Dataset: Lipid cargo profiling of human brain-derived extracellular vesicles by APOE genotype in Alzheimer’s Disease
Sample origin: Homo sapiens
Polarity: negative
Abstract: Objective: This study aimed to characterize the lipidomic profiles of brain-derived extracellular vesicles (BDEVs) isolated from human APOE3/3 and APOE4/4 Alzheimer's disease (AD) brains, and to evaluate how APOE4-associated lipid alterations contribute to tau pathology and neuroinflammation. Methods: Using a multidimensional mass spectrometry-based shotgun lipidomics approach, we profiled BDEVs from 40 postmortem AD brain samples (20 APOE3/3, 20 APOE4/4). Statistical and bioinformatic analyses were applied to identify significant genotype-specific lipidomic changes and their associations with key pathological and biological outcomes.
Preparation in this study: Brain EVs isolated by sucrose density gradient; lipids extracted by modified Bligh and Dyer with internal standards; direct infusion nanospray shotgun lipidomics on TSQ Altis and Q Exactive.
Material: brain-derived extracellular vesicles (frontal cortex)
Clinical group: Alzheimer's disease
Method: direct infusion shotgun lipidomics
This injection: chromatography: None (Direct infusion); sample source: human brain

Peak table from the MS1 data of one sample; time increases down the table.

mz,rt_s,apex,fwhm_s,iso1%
915.841,2,6.9e4,4,-
674.269,4,7.0e4,6,-
772.521,4,7.3e4,6,-
588.957,5,6.0e4,4,-
751.529,6,7.3e4,8,-
594.342,6,7.1e4,8,-
629.165,6,6.7e4,5,-
792.956,7,6.2e4,3,-
874.584,7,6.8e4,4,-
558.333,8,7.3e4,5,-
850.667,8,6.8e4,4,-
761.554,8,6.5e4,10,-
773.554,8,6.3e4,7,-
891.671,9,7.4e4,4,-
861.598,9,7.3e4,6,-
588.331,9,6.4e4,5,-
799.567,9,7.3e4,4,-
565.334,9,7.1e4,32,-
603.477,9,6.2e4,8,-
798.648,10,7.1e4,3,-
564.295,10,7.0e4,5,-
582.438,10,6.6e4,4,-
943.805,10,6.4e4,3,-
740.524,10,6.4e4,9,-
912.568,10,5.7e4,5,-
975.785,11,7.1e4,19,-
657.579,12,7.2e4,8,-
865.505,12,6.6e4,5,-
851.660,12,6.3e4,8,-
574.977,12,5.8e4,5,-
779.521,12,6.6e4,12,-
848.596,13,7.4e4,6,-
965.562,13,6.1e4,7,-
856.499,13,5.7e4,4,-
821.536,13,6.9e4,5,-
896.494,13,6.0e4,4,-
681.524,13,5.3e4,4,-
762.508,15,6.9e4,4,-
709.442,15,6.8e4,17,-
701.997,15,5.8e4,5,-
872.567,16,7.6e4,6,-
756.556,16,7.0e4,3,-
601.324,16,5.3e4,5,-
788.583,16,7.4e4,9,-
830.554,16,7.4e4,8,-
594.342,16,6.5e4,6,-
699.479,16,6.3e4,7,-
817.505,17,7.6e4,3,-
936.844,17,5.9e4,4,-
790.597,17,5.8e4,4,-
815.602,18,7.2e4,5,-
566.443,18,5.0e4,3,-
821.536,18,7.6e4,12,-
874.583,18,7.2e4,13,-
850.525,19,7.6e4,3,-
848.597,19,6.8e4,5,-
558.333,19,6.2e4,7,-
724.529,19,7.7e4,6,-
769.572,19,7.2e4,14,-
827.521,19,7.0e4,26,-
746.514,19,6.9e4,8,-
884.570,19,6.2e4,5,-
794.509,19,5.4e4,3,-
764.538,20,6.9e4,15,-
809.672,20,6.2e4,4,-
902.548,20,5.6e4,3,-
805.543,21,5.8e4,5,-
788.582,21,7.7e4,2,-
582.438,21,5.9e4,3,-
819.633,22,7.2e4,4,-
770.571,22,6.4e4,19,-
949.531,23,7.7e4,13,-
942.928,23,7.5e4,5,-
842.935,23,7.4e4,8,-
774.965,23,6.2e4,9,-
761.554,23,4.9e4,4,-
792.956,23,4.8e4,5,-
701.997,24,6.6e4,4,-
753.545,24,6.0e4,5,-
861.599,24,6.0e4,3,-
823.566,24,5.7e4,4,-
757.504,24,7.4e4,34,-
936.843,24,6.3e4,13,-
753.564,25,6.8e4,15,-
711.479,26,7.2e4,6,-
737.998,26,7.0e4,4,-
756.556,26,6.7e4,10,-
643.556,26,6.1e4,7,-
711.627,26,5.9e4,9,-
821.518,26,7.4e4,10,-
842.551,26,6.8e4,15,-
699.479,26,6.8e4,8,-
721.864,26,6.7e4,9,-
865.504,26,6.7e4,12,-
816.613,26,6.2e4,7,-
830.554,27,7.0e4,10,-
594.342,27,6.7e4,4,-
817.505,27,6.0e4,7,-
692.961,27,5.6e4,4,-
827.494,28,7.0e4,10,-
886.655,28,6.4e4,10,-
851.660,28,6.3e4,13,-
886.511,28,6.1e4,6,-
574.977,28,7.3e4,12,-
912.568,30,6.5e4,4,-
601.323,30,6.5e4,7,-
825.934,30,5.3e4,5,-
942.928,30,7.5e4,4,-
620.943,30,7.5e4,3,-
794.509,30,6.0e4,4,-
715.509,30,5.0e4,4,-
844.948,30,4.9e4,3,-
869.612,31,7.6e4,15,-
740.524,31,7.0e4,8,-
700.486,31,7.0e4,5,-
583.288,31,5.7e4,5,-
805.543,31,4.9e4,3,-
821.535,32,5.7e4,4,-
599.321,33,6.8e4,10,-
566.443,34,6.4e4,5,-
965.562,34,6.8e4,12,-
822.635,34,6.6e4,5,-
756.556,34,6.0e4,3,-
830.553,35,6.2e4,4,-
917.541,35,7.5e4,10,-
799.567,35,7.1e4,12,-
816.614,36,7.1e4,5,-
740.525,36,6.5e4,4,-
949.530,36,6.3e4,6,-
870.660,36,6.0e4,7,-
819.633,36,5.2e4,4,-
772.519,37,6.8e4,4,-
744.483,37,5.3e4,5,-
842.935,38,7.4e4,15,-
812.509,38,6.8e4,4,-
872.641,38,7.5e4,20,-
904.950,38,5.8e4,7,-
836.849,38,4.7e4,6,-
585.435,39,7.5e4,11,-
804.518,39,6.7e4,3,-
817.505,39,6.3e4,13,-
709.442,39,6.3e4,6,-
792.956,41,7.1e4,5,-
912.570,41,6.9e4,4,-
936.844,41,6.8e4,5,-
609.456,41,5.8e4,6,-
868.565,41,4.9e4,4,-
850.524,42,5.7e4,6,-
826.678,42,6.6e4,8,-
778.539,42,5.0e4,10,-
778.561,43,6.9e4,5,-
675.942,43,6.6e4,3,-
576.973,43,6.0e4,3,-
914.541,43,5.9e4,4,-
865.504,43,5.7e4,8,-
634.337,43,5.3e4,3,-
796.515,44,7.0e4,6,-
788.582,44,6.5e4,5,-
890.602,44,6.1e4,5,-
745.523,44,5.3e4,5,-
870.515,44,5.0e4,6,-
709.945,44,7.3e4,9,-
770.570,44,6.9e4,5,-
700.989,44,6.5e4,7,-
868.535,45,7.7e4,8,-
891.672,45,6.7e4,7,-
642.965,45,5.7e4,9,-
807.537,45,7.2e4,14,-
828.539,45,6.5e4,15,-
728.513,46,6.3e4,5,-
930.536,46,5.0e4,7,-
799.567,48,6.9e4,6,-
823.566,48,6.8e4,7,-
620.944,48,6.3e4,3,-
658.239,48,6.2e4,5,-
870.660,49,6.2e4,7,-
769.573,49,7.6e4,4,-
784.508,49,7.5e4,3,-
845.538,49,7.5e4,8,-
756.556,49,7.4e4,29,-
627.560,49,7.3e4,16,-
846.505,49,7.2e4,13,-
599.320,49,5.8e4,3,-
949.530,50,7.6e4,7,-
827.521,50,6.9e4,14,-
887.658,50,6.3e4,9,-
780.591,50,6.2e4,5,-
792.955,50,5.8e4,7,-
585.435,50,7.6e4,14,-
788.583,50,7.2e4,5,-
721.504,50,7.2e4,20,-
912.568,50,7.0e4,14,-
832.609,50,6.7e4,7,-
746.512,50,6.1e4,3,-
847.627,51,7.5e4,13,-
789.354,51,6.6e4,5,-
965.562,51,6.5e4,4,-
711.480,51,6.9e4,4,-
566.443,51,6.1e4,4,-
709.442,52,6.5e4,6,-
588.331,52,5.9e4,3,-
804.515,52,5.7e4,3,-
769.503,53,6.0e4,4,-
830.554,54,7.4e4,11,-
746.512,54,6.8e4,15,-
757.503,54,7.4e4,14,-
692.962,55,7.0e4,5,-
904.950,55,6.9e4,15,-
761.554,55,6.3e4,10,-
861.680,55,4.8e4,5,-
890.671,55,7.1e4,9,-
799.567,55,7.0e4,10,-
774.965,55,6.8e4,17,-
865.503,55,6.3e4,7,-
908.944,55,5.6e4,7,-
575.482,55,5.4e4,5,-
870.552,56,7.3e4,8,-
711.626,56,7.2e4,11,-
620.420,56,6.4e4,5,-
787.739,56,6.3e4,21,-
799.533,56,6.2e4,6,-
769.572,56,7.6e4,4,-
650.368,57,6.9e4,3,-
678.436,59,6.9e4,22,-
698.604,59,6.2e4,6,-
711.981,59,5.8e4,7,-
916.521,59,5.7e4,5,-
751.529,60,7.7e4,13,-
851.660,60,7.6e4,11,-
872.566,60,7.5e4,25,-
853.509,60,6.5e4,4,-
753.564,61,5.8e4,6,-
576.973,61,5.0e4,5,-
874.583,61,6.8e4,12,-
778.561,61,6.6e4,13,-
891.690,62,5.1e4,4,-
641.351,63,6.3e4,9,-
830.520,64,7.2e4,13,-
827.521,64,7.0e4,9,-
868.536,64,7.2e4,6,-
711.479,64,7.1e4,5,-
700.487,64,7.1e4,10,-
588.331,64,6.6e4,8,-
608.321,64,5.4e4,4,-
912.569,65,7.4e4,6,-
821.535,66,7.6e4,20,-
842.550,66,7.6e4,16,-
709.442,66,7.5e4,7,-
699.981,66,7.2e4,7,-
943.805,66,7.1e4,18,-
914.541,66,7.0e4,4,-
870.660,66,6.2e4,5,-
725.477,66,6.0e4,11,-
861.598,66,6.0e4,8,-
591.404,66,7.1e4,3,-
595.441,66,6.6e4,9,-
768.958,66,6.4e4,10,-
823.566,67,7.3e4,14,-
664.348,67,5.2e4,6,-
701.997,68,6.3e4,7,-
844.948,68,5.4e4,5,-
799.567,69,6.2e4,9,-
965.561,71,7.7e4,21,-
886.655,71,6.9e4,6,-
740.013,71,6.9e4,13,-
681.524,71,6.4e4,9,-
908.944,71,5.9e4,5,-
828.539,72,6.4e4,5,-
681.579,72,7.1e4,9,-
698.604,72,6.6e4,5,-
756.591,72,5.5e4,4,-
870.515,74,6.0e4,4,-
678.436,75,6.8e4,6,-
721.504,76,6.5e4,5,-
588.331,77,6.1e4,10,-
608.286,77,7.3e4,6,-
902.546,77,6.5e4,3,-
775.936,78,7.3e4,4,-
699.981,78,6.7e4,7,-
865.504,78,7.5e4,21,-
603.477,78,6.6e4,6,-
912.569,78,6.1e4,4,-
971.944,78,5.5e4,4,-
594.342,79,7.7e4,13,-
622.373,79,7.5e4,26,-
778.560,79,7.2e4,6,-
940.831,79,6.8e4,15,-
822.635,79,5.9e4,4,-
829.580,79,7.6e4,43,-
678.436,79,7.6e4,4,-
721.504,79,7.2e4,17,-
641.351,79,7.2e4,5,-
787.739,79,7.1e4,18,-
658.573,79,6.7e4,6,-
954.843,79,6.2e4,4,-
842.551,82,6.5e4,2,-
657.505,82,6.4e4,9,-
820.934,82,5.4e4,4,-
654.949,83,7.1e4,8,-
900.526,83,6.5e4,6,-
700.602,83,6.1e4,3,-
792.956,83,5.7e4,4,-
819.633,83,6.4e4,4,-
891.690,83,5.8e4,7,-
776.438,84,6.8e4,5,-
799.533,84,5.7e4,6,-
575.482,84,5.7e4,6,-
879.671,85,7.6e4,12,-
850.524,85,6.5e4,6,-
808.933,85,6.2e4,4,-
641.351,85,5.8e4,5,-
789.353,85,4.8e4,5,-
920.925,86,7.4e4,4,-
599.321,86,6.6e4,4,-
807.537,86,7.3e4,5,-
711.627,86,6.6e4,5,-
661.548,86,5.9e4,7,-
878.633,88,7.7e4,3,-
711.480,89,7.7e4,5,-
725.477,89,6.7e4,6,-
943.805,89,7.2e4,7,-
591.404,89,5.8e4,9,-
846.504,90,7.4e4,8,-
865.504,90,7.3e4,10,-
778.561,90,6.9e4,7,-
912.569,90,6.7e4,6,-
769.572,90,6.5e4,6,-
681.579,90,7.5e4,19,-
554.955,92,7.0e4,8,-
686.605,92,7.0e4,5,-
585.435,92,6.5e4,8,-
778.540,93,7.0e4,3,-
709.442,93,7.3e4,4,-
769.503,93,7.3e4,16,-
804.517,93,6.9e4,11,-
827.521,93,5.8e4,3,-
627.532,93,5.2e4,6,-
560.455,94,7.0e4,8,-
828.538,94,6.4e4,6,-
711.480,94,7.6e4,3,-
820.934,94,7.4e4,5,-
817.505,94,7.2e4,5,-
631.509,95,7.3e4,7,-
900.527,95,7.3e4,10,-
565.334,95,6.2e4,6,-
575.482,95,7.0e4,10,-
617.948,95,6.5e4,3,-
743.488,95,5.2e4,6,-
886.655,97,5.7e4,7,-
556.305,98,7.5e4,6,-
725.477,98,7.2e4,6,-
667.945,98,7.2e4,6,-
965.562,99,7.6e4,5,-
770.571,99,7.4e4,8,-
562.316,100,7.4e4,3,-
799.534,100,6.8e4,5,-
699.479,100,6.4e4,3,-
774.965,101,7.5e4,4,-
851.660,101,6.4e4,4,-
779.563,102,6.1e4,3,-
625.945,102,5.7e4,3,-
781.573,102,7.0e4,16,-
867.522,102,6.7e4,5,-
725.477,102,6.6e4,3,-
588.331,102,6.0e4,3,-
622.373,104,7.2e4,15,-
842.550,104,7.2e4,3,-
827.522,104,6.9e4,9,-
865.504,104,6.8e4,14,-
681.579,104,6.8e4,5,-
558.333,104,6.7e4,5,-
830.555,104,6.4e4,6,-
592.363,105,7.1e4,20,-
872.640,105,6.4e4,7,-
641.351,105,6.2e4,4,-
874.583,107,6.7e4,4,-
844.948,107,5.8e4,4,-
588.332,107,5.1e4,2,-
560.591,107,7.3e4,3,-
870.551,108,6.9e4,3,-
660.449,108,6.4e4,5,-
556.305,108,6.8e4,3,-
591.403,108,5.8e4,4,-
632.492,108,5.8e4,4,-
726.442,108,5.7e4,4,-
558.956,109,5.8e4,4,-
644.960,109,5.5e4,4,-
812.509,109,6.9e4,8,-
764.538,110,7.4e4,4,-
767.940,110,6.3e4,6,-
804.569,110,6.0e4,6,-
588.332,111,6.8e4,5,-
641.351,111,6.4e4,3,-
971.945,112,6.7e4,9,-
876.432,113,6.9e4,5,-
830.630,113,6.3e4,8,-
844.948,113,5.5e4,4,-
830.555,113,6.9e4,4,-
804.957,114,6.8e4,4,-
790.940,114,6.8e4,4,-
